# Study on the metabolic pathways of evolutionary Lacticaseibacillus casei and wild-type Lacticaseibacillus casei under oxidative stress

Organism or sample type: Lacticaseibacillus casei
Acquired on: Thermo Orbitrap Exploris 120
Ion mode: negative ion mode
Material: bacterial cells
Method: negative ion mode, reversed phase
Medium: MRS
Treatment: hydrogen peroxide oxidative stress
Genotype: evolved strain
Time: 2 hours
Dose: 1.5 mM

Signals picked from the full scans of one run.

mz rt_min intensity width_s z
736.2974 3.43 5.8e5 2 1
459.2464 3.43 5.1e5 4 -
667.2894 3.43 4.8e5 2 1
582.2543 3.43 4.8e5 2 -
369.1782 3.44 1.7e6 3 1
760.3358 3.44 1.2e6 2 1
698.3380 3.44 1.0e6 2 -
633.2719 3.44 9.9e5 2 1
555.2790 3.44 4.8e5 4 -
944.4514 3.44 4.6e5 3 1
421.1367 3.44 4.6e5 2 -
405.2250 3.44 4.5e5 3 -
312.1569 3.44 2.2e6 2 1
314.1151 3.44 8.1e5 2 -
401.2408 3.44 7.9e5 2 -
403.1621 3.44 7.4e5 2 -
664.2963 3.44 6.5e5 3 -
348.1334 3.44 6.3e5 2 -
468.2473 3.44 4.8e5 2 -
301.1408 3.44 4.3e5 3 -
800.8920 3.44 4.3e5 2 -
427.1842 3.45 1.6e6 3 1
342.1196 3.45 7.2e5 6 1
330.1100 3.45 6.6e5 3 -
230.1037 3.45 6.2e5 2 -
721.3897 3.45 4.7e5 2 -
261.1247 3.45 2.0e6 3 1
819.4384 3.45 1.5e6 2 1
429.2359 3.45 9.9e5 4 1
287.1252 3.45 9.6e5 4 -
350.1725 3.45 7.1e5 2 -
383.1934 3.45 6.3e5 3 -
638.2819 3.45 6.0e5 2 -
667.2510 3.45 5.3e5 2 -
389.1834 3.45 5.2e5 2 -
553.2631 3.45 4.5e5 3 -
604.2379 3.45 4.5e5 2 -
649.7882 3.46 2.5e6 2 2
190.0876 3.46 1.5e6 3 1
440.2520 3.46 1.2e6 3 1
